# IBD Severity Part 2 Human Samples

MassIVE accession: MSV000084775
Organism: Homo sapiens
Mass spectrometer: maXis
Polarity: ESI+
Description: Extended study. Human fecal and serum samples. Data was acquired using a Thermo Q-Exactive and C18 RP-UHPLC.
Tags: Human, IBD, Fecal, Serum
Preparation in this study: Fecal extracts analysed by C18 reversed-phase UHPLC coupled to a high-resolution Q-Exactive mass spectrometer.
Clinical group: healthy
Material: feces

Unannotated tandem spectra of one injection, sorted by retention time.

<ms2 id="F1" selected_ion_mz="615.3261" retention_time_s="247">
<masses>120.0821 133.0842 166.0901 180.1040 202.0837 203.0693 281.1691 311.1390 313.1483 315.1689 316.1722 322.1688 323.1742 325.1541 326.1575 327.1723 343.1639 344.1714 365.1418 366.1497 367.1644 446.2488 468.2515 470.1523 490.2288 491.2413 492.2437 493.2420 520.0997 571.3417 573.3298 593.3370 594.3339 595.1634 595.3426 613.2786</masses>
<heights>27 15 15 77 62 17 14 21 26 39 20 29 17 50 28 30 18 27 27 56 56 22 22 15 93 77 100 27 14 15 14 25 20 14 14 32</heights>
</ms2>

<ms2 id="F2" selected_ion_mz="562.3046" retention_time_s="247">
<masses>83.0832 124.0499 126.0918 136.0766 166.0869 180.1025 196.0629 250.0684 258.1145 260.1237 270.1209 289.1551 291.0814 301.1501 302.1586 303.1679 321.1192 330.1602 331.1668 332.1725 345.1785 346.1178 346.1823 353.1662 375.1674 377.1808 436.1927 437.2075 438.2108 456.2416 457.2595 470.2692 471.2658 481.2579 560.1980 560.6385</masses>
<heights>5 5 11 5 5 31 5 5 10 5 5 5 4 7 5 8 5 19 32 16 27 5 8 5 5 6 5 100 36 4 6 21 10 4 5 5</heights>
</ms2>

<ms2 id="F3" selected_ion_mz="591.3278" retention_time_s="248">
<masses>343.1657 344.1729 345.1806 346.1836 468.2495 469.2561 470.2653 471.2686</masses>
<heights>33 49 49 5 10 10 100 12</heights>
</ms2>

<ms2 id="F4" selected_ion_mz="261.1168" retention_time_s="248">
<masses>77.0384 78.0458 79.0528 91.0541 102.0458 103.0538 104.0610 105.0698 106.0738 107.0528 115.0536 116.0599 117.0700 121.0645 128.0631 129.0679 130.0409 131.0488 132.0569 133.0611 135.0416 136.0515 137.0590 141.0709 142.0778 143.0844 144.0559 145.0649 149.0602 154.0768 155.0616 162.0300 178.0641 200.0838 215.1084 232.0738</masses>
<heights>15 14 9 17 7 80 80 60 10 8 35 9 19 51 13 11 22 56 43 9 7 100 10 20 12 8 8 61 60 12 10 16 9 19 8 12</heights>
</ms2>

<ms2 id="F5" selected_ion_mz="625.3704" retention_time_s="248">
<masses>468.2490 477.9899 540.0048 593.3342 594.3361 622.0294 623.0331</masses>
<heights>11 4 10 9 4 100 26</heights>
</ms2>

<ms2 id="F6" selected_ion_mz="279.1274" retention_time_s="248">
<masses>79.0541 103.0543 104.0606 105.0697 106.0717 121.0642 131.0489 132.0553 135.0428 136.0512 145.0657 146.0716 149.0604 150.0630 200.0847 243.1035 261.1141</masses>
<heights>11 23 10 83 7 14 37 20 5 13 14 4 100 9 5 9 21</heights>
</ms2>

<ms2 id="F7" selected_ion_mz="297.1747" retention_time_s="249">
<masses>83.0860 84.0919 108.0822 122.0947 124.0764 126.0912 127.0955 131.0497 132.0823 134.0984 148.0776 149.0612 150.0633 152.0704 153.0732 162.0906 166.0862 167.0900 178.0850 180.0993 181.1083 211.1249 212.1293 213.1375 225.1391 261.1149 262.1194 270.1345 271.1424 272.1507 273.1579 279.1290 283.1436 284.1513 285.1596 286.1664</masses>
<heights>62 6 14 8 40 100 13 13 8 8 7 38 9 24 8 6 99 12 18 31 7 6 20 27 20 25 7 10 35 20 9 9 7 8 64 20</heights>
</ms2>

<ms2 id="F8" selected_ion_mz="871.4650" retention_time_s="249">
<masses>180.1044 593.3311 594.3365 595.1831 595.3466 596.3510 617.3251</masses>
<heights>6 100 48 8 16 4 7</heights>
</ms2>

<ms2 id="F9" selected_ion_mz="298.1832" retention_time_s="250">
<masses>83.0865 84.0858 108.0814 122.0616 122.0954 124.0741 125.0858 126.0907 127.0933 143.0935 149.0582 152.0685 162.0909 164.0703 164.9831 166.0854 178.0864 180.0973 190.0267 212.1322 213.1387 225.1415 261.1100 270.1402 271.1432 272.1441 273.1612 279.1230 283.1410 285.1619 286.1627</masses>
<heights>70 13 17 9 11 25 11 90 9 9 48 33 10 11 8 53 21 12 9 27 15 13 23 15 23 18 15 15 10 100 21</heights>
</ms2>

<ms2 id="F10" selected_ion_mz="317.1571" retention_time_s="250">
<masses>83.0843 105.0416 124.0772 126.0915 141.0708 171.0676 185.0077 189.0754 206.0521 207.0523 218.0512 222.0434 224.0596 234.1018 236.0617 237.0564 239.1117 242.0726 254.0720 268.0901 272.0797 299.0613</masses>
<heights>84 16 30 100 18 16 22 21 50 16 55 17 35 16 47 23 17 39 32 17 18 20</heights>
</ms2>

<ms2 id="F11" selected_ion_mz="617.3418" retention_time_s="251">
<masses>125.9923 134.0975 148.0686 162.1138 180.1015 190.0817 202.0824 248.9775 269.9318 274.9318 289.9504 290.9327 315.1640 325.1605 327.1721 328.1746 331.1260 331.9519 367.1634 368.1650 393.9731 413.9801 415.9654 455.9862 457.9818 475.9925 477.9914 492.2469 493.2500 494.2408 508.2250 540.0060 558.0157 595.3495 615.3159 617.3347</masses>
<heights>7 5 6 5 14 10 23 5 5 5 4 4 10 5 15 5 5 12 11 5 12 19 6 21 11 16 29 54 14 5 5 100 25 8 8 88</heights>
</ms2>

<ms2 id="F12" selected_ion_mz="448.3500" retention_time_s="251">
<masses>128.0701 161.1317 273.2216 430.3320 431.3340 432.3372</masses>
<heights>23 5 4 100 33 5</heights>
</ms2>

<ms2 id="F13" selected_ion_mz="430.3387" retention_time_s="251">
<masses>83.0871 107.0509 108.0819 110.0595 121.1024 123.0795 128.0703 139.0387 143.0724 156.0998 161.1295 162.1366 173.1328 180.1027 188.0573 193.1206 208.1127 213.1326 227.1844 261.0919 294.0839 303.1678 321.1697 360.1023 389.2032</masses>
<heights>21 35 23 20 18 21 100 16 17 17 33 16 19 53 18 20 16 13 14 16 22 18 14 16 31</heights>
</ms2>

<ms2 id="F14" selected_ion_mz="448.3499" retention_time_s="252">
<masses>110.0708 128.0699 156.0748 161.1330 255.2127 273.2229 404.2933 430.3325 431.3335</masses>
<heights>9 35 5 7 4 5 6 100 30</heights>
</ms2>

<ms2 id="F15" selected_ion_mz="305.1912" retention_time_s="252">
<masses>120.0804 121.0878 136.0750 138.0910 180.1012 181.1057</masses>
<heights>29 23 5 6 100 21</heights>
</ms2>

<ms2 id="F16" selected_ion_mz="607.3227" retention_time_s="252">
<masses>124.0746 166.0891 180.1014 181.1070 182.0833 257.1645 265.9107 290.1415 301.1595 302.1511 303.1714 304.1760 314.1243 315.1306 316.1303 329.1455 344.1720 345.1477 347.1596 358.1739 358.2032 359.1155 364.1732 367.1580 429.1658 464.2247 479.2026 482.2366 510.1871 520.2073 604.3284 605.1662 605.2366 605.3370</masses>
<heights>4 5 100 20 9 4 5 6 5 5 74 13 6 33 6 7 5 6 5 7 4 5 5 4 5 13 4 6 5 5 9 5 4 5</heights>
</ms2>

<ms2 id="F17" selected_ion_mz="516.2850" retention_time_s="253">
<masses>180.1010 396.3275 397.3298 398.3389</masses>
<heights>8 100 32 7</heights>
</ms2>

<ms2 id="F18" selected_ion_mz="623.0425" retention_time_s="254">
<masses>180.1014 289.9418 301.1543 331.9503 343.1660 344.1747 351.9597 353.9538 393.9719 413.9775 415.9719 455.9873 457.9857 466.2337 468.2495 469.2537 475.9929 477.9893 478.9896 540.0061 541.0096 558.0159 593.3313 594.3317</masses>
<heights>6 5 6 6 6 9 6 6 17 14 14 20 8 6 42 10 23 39 5 100 12 31 36 9</heights>
</ms2>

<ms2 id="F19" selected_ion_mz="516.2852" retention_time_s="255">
<masses>83.0853 156.0739 166.0846 168.1046 179.0777 180.1004 181.1057 213.1249 232.0982 283.1230 288.1407 294.1135 346.1074 361.1684 367.1689 371.1595 388.1706 396.3255 397.3296 456.1963</masses>
<heights>11 14 16 12 9 29 11 13 9 8 10 10 10 9 8 10 13 100 61 9</heights>
</ms2>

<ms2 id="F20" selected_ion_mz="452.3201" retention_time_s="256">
<masses>83.0607 95.0605 110.0711 111.0731 112.0860 156.0764 157.0785 180.1008 325.1522 327.1328 406.3079 407.3040 408.3189</masses>
<heights>4 6 100 8 4 48 5 5 4 4 36 13 5</heights>
</ms2>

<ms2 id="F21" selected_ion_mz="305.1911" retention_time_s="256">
<masses>95.0854 117.0716 120.0807 121.0887 122.0930 129.0691 138.0910 143.0840 162.0910 163.0956 180.1019 181.1056</masses>
<heights>6 4 22 24 5 4 6 4 9 4 100 10</heights>
</ms2>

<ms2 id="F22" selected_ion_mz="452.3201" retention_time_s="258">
<masses>83.0613 95.0609 107.0471 110.0715 112.0881 120.0816 139.0461 156.0767 180.1022 245.1205 325.1577 327.1314 328.1386 406.3029 407.3122 431.3328</masses>
<heights>8 7 5 100 8 5 8 45 12 4 6 4 6 26 11 6</heights>
</ms2>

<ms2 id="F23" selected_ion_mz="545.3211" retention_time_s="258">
<masses>164.0723 166.0857 168.0991 180.1017 202.0915 253.1265 271.1432 272.1491 275.1745 277.1436 292.1224 297.1197 297.1610 298.1690 299.1699 302.0923 332.2701 343.1087 363.2516 394.1942 405.1974 406.2090 418.2159 419.1719 419.2228 420.2255 421.2366 422.2419 423.2387 460.1504 507.7164 508.1727 543.2592 543.2936 543.3316 545.3223</masses>
<heights>5 4 5 18 4 4 30 10 6 5 5 7 30 27 9 4 4 5 5 4 5 18 5 5 56 23 100 52 9 6 5 5 7 8 5 19</heights>
</ms2>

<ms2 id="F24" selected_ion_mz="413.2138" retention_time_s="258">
<masses>166.0854 180.1014 228.1017 244.1217 245.1291 258.1374 259.1454 273.1013 286.1292 287.1402 288.1233 289.1266 305.1502</masses>
<heights>5 4 5 4 32 4 6 5 4 28 100 12 5</heights>
</ms2>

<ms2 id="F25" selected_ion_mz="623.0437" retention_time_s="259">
<masses>290.9278 331.9544 351.9590 393.9712 413.9793 415.9769 455.9856 457.9816 475.9925 477.9894 540.0057 541.0092 558.0164</masses>
<heights>5 9 6 17 13 10 13 4 19 33 100 12 31</heights>
</ms2>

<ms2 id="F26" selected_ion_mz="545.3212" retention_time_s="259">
<masses>126.0914 180.1022 183.0842 202.0823 226.1070 271.1475 272.1453 273.1296 296.1495 297.1595 298.1678 299.1685 331.1358 368.0593 404.1960 405.2037 406.2133 418.2106 419.2190 420.2271 421.2347 422.2422 423.2461 503.2552 543.3008</masses>
<heights>7 12 9 5 5 30 19 6 4 45 44 8 4 4 17 4 11 17 57 35 100 35 12 4 9</heights>
</ms2>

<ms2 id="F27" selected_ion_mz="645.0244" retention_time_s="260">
<masses>72.0814 180.1025 303.1711 361.1025 432.2066 433.2028 469.2525 500.2237 502.1636 518.2479 528.9006 625.3058 626.2543 626.3448 627.3783 642.2571 643.2022 643.2650</masses>
<heights>24 100 59 35 25 26 25 38 24 51 27 27 31 30 29 56 39 32</heights>
</ms2>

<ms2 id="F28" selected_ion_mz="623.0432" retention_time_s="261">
<masses>180.1036 289.9468 331.9534 393.9723 413.9767 415.9731 455.9833 475.9956 477.9910 478.9822 540.0048 541.0063 558.0177</masses>
<heights>6 5 9 19 11 11 14 15 39 5 100 11 28</heights>
</ms2>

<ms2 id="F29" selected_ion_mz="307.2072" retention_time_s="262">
<masses>83.0852 107.0723 108.0814 119.0844 122.0962 123.1006 136.1114 164.1057 182.1178 247.1807</masses>
<heights>7 4 7 4 100 7 4 12 41 5</heights>
</ms2>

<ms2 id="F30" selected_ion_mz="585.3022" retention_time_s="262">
<masses>103.0537 120.0805 121.0833 127.1106 146.0594 156.1383 164.0704 177.1021 180.1009 184.1323 185.1362 203.0826 221.0922 222.0953 303.2046 329.1851 404.2138</masses>
<heights>6 100 10 14 16 19 5 16 8 54 7 11 90 14 6 9 6</heights>
</ms2>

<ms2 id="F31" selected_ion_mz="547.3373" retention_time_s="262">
<masses>180.1024 271.1460 272.1523 273.1491 297.1609 298.1676 299.1709 300.1757 420.2272 421.2311 422.2436 423.2452 545.3109</masses>
<heights>8 11 34 5 40 100 26 5 23 12 63 26 17</heights>
</ms2>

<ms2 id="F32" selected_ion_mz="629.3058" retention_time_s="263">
<masses>126.0913 132.0445 136.0776 174.1336 180.1007 202.0808 203.0859 204.0625 205.0675 206.0796 242.1938 277.0811 292.1576 298.1461 301.1605 303.1711 318.1777 325.1516 326.1531 327.1322 328.1352 329.1494 330.1547 331.1446 339.1296 342.1493 351.1339 357.1331 377.1718 441.1142 464.2122 466.2333 469.1264 484.1660 508.1920 595.3475</masses>
<heights>9 6 7 6 50 32 9 25 7 8 6 6 7 7 7 22 7 28 13 100 30 40 10 8 7 6 11 6 16 7 14 9 8 7 6 6</heights>
</ms2>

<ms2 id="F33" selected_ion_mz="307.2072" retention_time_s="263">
<masses>83.0860 105.0696 108.0790 121.0866 122.0961 123.0997 126.0901 136.1132 164.1065 180.1009 182.1166 183.1207 247.1807</masses>
<heights>5 8 6 6 100 8 5 5 12 9 48 6 9</heights>
</ms2>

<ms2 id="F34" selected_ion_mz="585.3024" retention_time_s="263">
<masses>120.0807 121.0849 127.1094 146.0592 156.1376 164.0720 177.1021 180.1033 184.1326 203.0825 221.0923 222.0936 243.1725 303.2092 329.1863 404.2191 436.1832</masses>
<heights>88 5 13 23 16 6 7 7 31 11 100 6 5 8 5 11 4</heights>
</ms2>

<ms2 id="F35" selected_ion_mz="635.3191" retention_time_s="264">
<masses>176.0715 180.1020 261.1271 271.1214 273.1638 297.1207 313.1197 325.1117 329.1541 329.1845 330.1441 337.1153 338.1239 339.1342 340.1372 343.1628 371.1564 439.2090 444.1937 462.2001 463.2091 466.1896 478.1929 479.2015 480.2128 510.2290 511.2386 585.2695 603.2806 604.2866 605.2814 615.2853 622.0319 632.2635 632.3423 633.3144</masses>
<heights>11 27 8 10 6 16 6 9 7 9 7 22 13 100 32 14 21 7 10 67 32 11 40 14 16 7 7 7 93 50 7 9 8 9 8 8</heights>
</ms2>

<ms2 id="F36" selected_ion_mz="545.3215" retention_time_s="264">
<masses>126.0901 180.1015 253.1328 271.1450 272.1517 273.1520 297.1592 298.1670 299.1714 303.1691 404.1964 419.2175 420.2282 421.2296 422.2440 423.2507 424.2529</masses>
<heights>5 8 7 9 38 10 29 100 26 4 14 7 53 14 24 11 4</heights>
</ms2>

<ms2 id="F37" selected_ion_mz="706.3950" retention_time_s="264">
<masses>180.1021 289.1186 293.1888 302.1039 303.1722 414.1671 415.2052 418.1488 436.7241 439.1854 444.9830 464.1455 507.2586 522.2567 550.2575 564.2606 579.2822 580.2877 581.2977 582.2988 583.3020 630.3682 644.0138 644.9944 668.2601 704.2654 704.3694</masses>
<heights>30 22 9 9 19 12 12 9 9 26 8 9 8 10 9 13 10 15 100 38 19 8 13 11 9 8 30</heights>
</ms2>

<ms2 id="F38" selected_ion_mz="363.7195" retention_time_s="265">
<masses>70.0655 72.0810 87.0789 112.0865 114.0549 115.0848 116.0684 118.0645 119.0499 120.0801 123.0436 127.1127 130.0969 135.0685 136.0749 146.0602 147.0426 157.1068 158.0927 159.1002 165.0554 175.1189 176.1215 191.0891 198.1861 199.1895 201.0984 231.1323 276.1822 286.1225 303.1474 305.1606 306.1634 320.1711 321.1754 348.1644</masses>
<heights>17 95 11 10 7 7 6 19 6 13 6 7 8 21 15 62 6 7 19 44 15 61 6 5 22 7 100 12 9 8 14 58 11 52 14 10</heights>
</ms2>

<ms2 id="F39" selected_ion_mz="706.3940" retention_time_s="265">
<masses>119.0835 166.0857 180.1005 218.0627 231.1004 245.0784 245.1295 290.0906 303.1955 327.1970 353.6521 358.1609 364.1320 418.2240 426.1697 439.1892 446.1206 465.0742 470.2659 548.2952 569.9156 580.2891 581.2968 582.3021 596.3571 627.1976 644.0125 659.2665 704.3609</masses>
<heights>15 17 49 14 15 14 12 12 16 12 12 13 13 15 15 14 13 11 13 12 13 13 100 52 23 13 23 14 15</heights>
</ms2>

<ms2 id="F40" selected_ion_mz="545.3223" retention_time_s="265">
<masses>180.1040 241.1179 253.1348 271.1431 272.1505 297.1593 298.1674 299.1685 350.1532 404.1952 405.1937 419.2174 420.2270 421.2323 422.2383 423.2476 530.3394</masses>
<heights>16 4 6 6 25 15 100 23 4 11 8 10 33 10 13 9 4</heights>
</ms2>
